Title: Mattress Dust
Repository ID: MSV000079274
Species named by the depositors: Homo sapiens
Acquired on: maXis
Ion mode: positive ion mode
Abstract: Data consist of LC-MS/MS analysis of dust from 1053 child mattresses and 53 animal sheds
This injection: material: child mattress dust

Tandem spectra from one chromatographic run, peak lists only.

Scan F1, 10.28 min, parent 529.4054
(529.4052 100)

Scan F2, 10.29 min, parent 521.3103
(133.0845 4)
(309.2766 4)
(441.3507 100)
(442.3548 23)
(443.3572 5)

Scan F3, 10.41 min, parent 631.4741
(631.3448 31)
(631.4739 100)

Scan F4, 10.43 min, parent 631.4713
(133.0860 4)
(573.4210 5)
(631.4678 100)

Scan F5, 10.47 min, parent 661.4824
(661.4842 100)

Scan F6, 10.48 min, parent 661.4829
(661.4836 100)

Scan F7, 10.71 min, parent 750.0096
(133.0843 100)
(144.0735 43)
(155.0991 24)
(166.0858 54)
(177.1133 82)
(188.1003 59)
(210.1120 28)
(221.1346 23)
(232.1250 23)
(265.1604 28)
(287.1388 34)
(333.1803 24)

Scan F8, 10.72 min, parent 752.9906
(133.0859 6)
(144.0735 14)
(166.0875 7)
(177.1076 10)
(377.2098 5)
(421.2346 6)
(752.9889 100)

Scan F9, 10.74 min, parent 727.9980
(117.0892 21)
(133.0855 100)
(144.0755 42)
(166.0890 45)
(175.0898 15)
(177.1109 54)
(178.1146 17)
(188.1027 26)
(210.1143 19)
(221.1346 21)
(289.1569 15)
(333.1863 29)
(377.2086 26)
(702.3790 15)

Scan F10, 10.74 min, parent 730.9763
(133.0863 9)
(144.0762 10)
(166.0914 15)
(177.1100 9)
(210.1139 4)
(254.1448 4)
(331.1640 4)
(333.1898 4)
(377.2127 7)
(421.2434 8)
(728.4874 4)
(728.9865 4)
(730.9770 100)

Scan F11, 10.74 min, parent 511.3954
(510.4116 13)
(511.3946 100)

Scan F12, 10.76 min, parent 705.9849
(133.0860 100)
(144.0764 62)
(166.0876 46)
(177.1086 95)
(188.1018 45)
(210.1129 19)
(221.1369 32)
(232.1245 16)
(254.1374 21)
(333.1843 22)
(377.2093 40)
(419.2140 15)
(421.2366 29)
(427.2976 20)

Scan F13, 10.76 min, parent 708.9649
(133.0862 8)
(144.0749 7)
(166.0879 5)
(177.1099 5)
(188.0999 7)
(210.1140 5)
(221.1344 3)
(232.1234 3)
(254.1390 2)
(333.1832 4)
(377.2125 3)
(465.2506 3)
(543.3981 3)
(708.9626 100)

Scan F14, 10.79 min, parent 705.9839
(133.0848 76)
(144.0743 52)
(166.0841 71)
(175.0918 24)
(177.1089 100)
(210.1105 37)
(377.2089 43)
(421.2412 24)
(465.2610 23)
(595.3271 25)
(701.3885 33)
(703.4854 32)

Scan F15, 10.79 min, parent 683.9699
(102.0701 13)
(133.0850 100)
(144.0759 85)
(166.0897 35)
(177.1122 46)
(178.1129 20)
(188.1004 19)
(210.1116 13)
(221.1373 36)
(254.1427 13)
(309.1938 13)
(377.2151 30)
(419.2196 13)
(463.2498 13)

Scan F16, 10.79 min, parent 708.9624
(133.0856 11)
(144.0767 6)
(166.0906 6)
(177.1083 8)
(188.0954 6)
(333.1882 5)
(377.2135 6)
(708.9636 100)

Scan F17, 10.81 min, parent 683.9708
(131.0698 19)
(133.0850 96)
(144.0757 38)
(146.0885 18)
(166.0873 57)
(177.1098 100)
(178.1125 16)
(188.1009 57)
(199.1171 17)
(210.1111 34)
(221.1364 31)
(333.1804 35)
(377.2098 27)
(613.3271 17)

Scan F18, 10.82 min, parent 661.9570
(102.0664 17)
(133.0851 100)
(134.0868 17)
(144.0746 58)
(155.0976 24)
(166.0871 46)
(177.1102 76)
(188.0984 18)
(210.1105 28)
(221.1372 27)
(377.2113 34)
(421.2412 16)
(657.3707 32)

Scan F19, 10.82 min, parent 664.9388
(133.0836 7)
(134.0891 2)
(144.0758 8)
(166.0883 6)
(177.1099 6)
(188.1019 3)
(221.1344 3)
(331.1671 2)
(333.1861 3)
(377.2088 5)
(523.2618 2)
(657.3590 3)
(663.3959 2)
(664.9368 100)

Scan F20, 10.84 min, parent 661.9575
(113.0616 10)
(133.0862 48)
(134.0894 12)
(144.0759 37)
(166.0880 19)
(177.1102 58)
(188.0992 24)
(221.1339 33)
(333.1880 11)
(334.1908 12)
(349.1892 10)
(375.1897 11)
(377.2142 18)
(659.4685 100)

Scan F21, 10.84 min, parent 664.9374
(133.0856 13)
(144.0750 12)
(166.0859 11)
(177.1108 9)
(188.0989 11)
(210.1122 4)
(221.1321 4)
(254.1364 5)
(333.1852 6)
(377.2120 6)
(419.2210 4)
(421.2299 8)
(422.2357 4)
(664.9377 100)

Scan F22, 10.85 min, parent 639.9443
(133.0847 100)
(144.0767 58)
(166.0866 50)
(177.1099 71)
(188.0977 42)
(232.1262 15)
(265.1611 13)
(311.2920 17)
(312.2909 14)
(333.1813 32)
(377.2067 37)
(421.2368 20)
(457.3064 23)
(529.3743 18)

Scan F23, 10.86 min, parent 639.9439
(89.0641 16)
(133.0852 100)
(144.0747 28)
(166.0875 55)
(177.1083 43)
(188.0988 26)
(221.1374 18)
(253.2816 14)
(287.1440 16)
(289.1587 14)
(377.2102 32)
(421.2368 35)
(463.2434 15)
(613.3279 15)

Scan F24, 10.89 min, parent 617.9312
(133.0848 37)
(134.0878 7)
(144.0750 28)
(155.0958 9)
(166.0877 12)
(177.1101 24)
(188.1002 8)
(221.1345 13)
(333.1870 10)
(377.2105 12)
(419.2192 8)
(421.2361 16)
(613.3350 9)
(615.4407 100)

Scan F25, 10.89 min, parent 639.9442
(117.0895 33)
(133.0842 86)
(144.0760 76)
(166.0886 49)
(175.0950 27)
(177.1099 100)
(178.1151 41)
(188.1024 24)
(210.1055 28)
(221.1409 37)
(232.1228 25)
(333.1826 34)
(377.2092 52)
(513.3889 23)

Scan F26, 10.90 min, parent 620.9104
(133.0848 7)
(144.0755 3)
(166.0878 3)
(177.1088 6)
(188.1008 3)
(221.1351 2)
(333.1834 3)
(377.2074 4)
(421.2363 2)
(613.3392 2)
(614.3364 2)
(615.3314 2)
(617.4545 2)
(620.9105 100)

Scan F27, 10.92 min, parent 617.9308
(124.0807 18)
(133.0859 90)
(144.0746 30)
(166.0887 50)
(177.1102 94)
(188.1014 45)
(210.1132 17)
(221.1364 17)
(333.1851 17)
(375.2086 18)
(377.2088 43)
(421.2387 20)
(613.3304 20)
(615.4406 100)

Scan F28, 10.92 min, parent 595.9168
(102.0639 29)
(124.0790 23)
(133.0848 100)
(144.0740 84)
(146.0918 24)
(155.0971 21)
(166.0869 51)
(177.1100 49)
(221.1352 31)
(333.1889 30)
(377.2147 23)
(421.2370 25)
(457.3076 27)
(471.3203 26)

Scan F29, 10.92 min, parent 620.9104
(133.0865 7)
(144.0789 4)
(166.0894 4)
(177.1101 9)
(210.1055 4)
(221.1369 4)
(232.1201 4)
(377.2075 6)
(620.9104 100)

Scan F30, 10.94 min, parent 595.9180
(102.0663 27)
(133.0852 100)
(144.0770 38)
(166.0879 41)
(175.0940 21)
(177.1102 58)
(188.0986 21)
(221.1317 30)
(232.1254 24)
(243.1170 26)
(333.1843 42)
(375.1992 23)
(377.2099 44)
(421.2358 25)

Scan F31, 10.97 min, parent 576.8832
(133.0889 8)
(144.0736 10)
(177.1133 9)
(188.1047 7)
(485.3502 6)
(576.8829 100)

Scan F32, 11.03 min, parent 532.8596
(133.0870 9)
(144.0729 9)
(166.0898 12)
(177.1105 10)
(481.2700 9)
(525.2902 8)
(532.8566 100)

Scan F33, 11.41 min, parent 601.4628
(600.4767 2)
(601.4624 100)
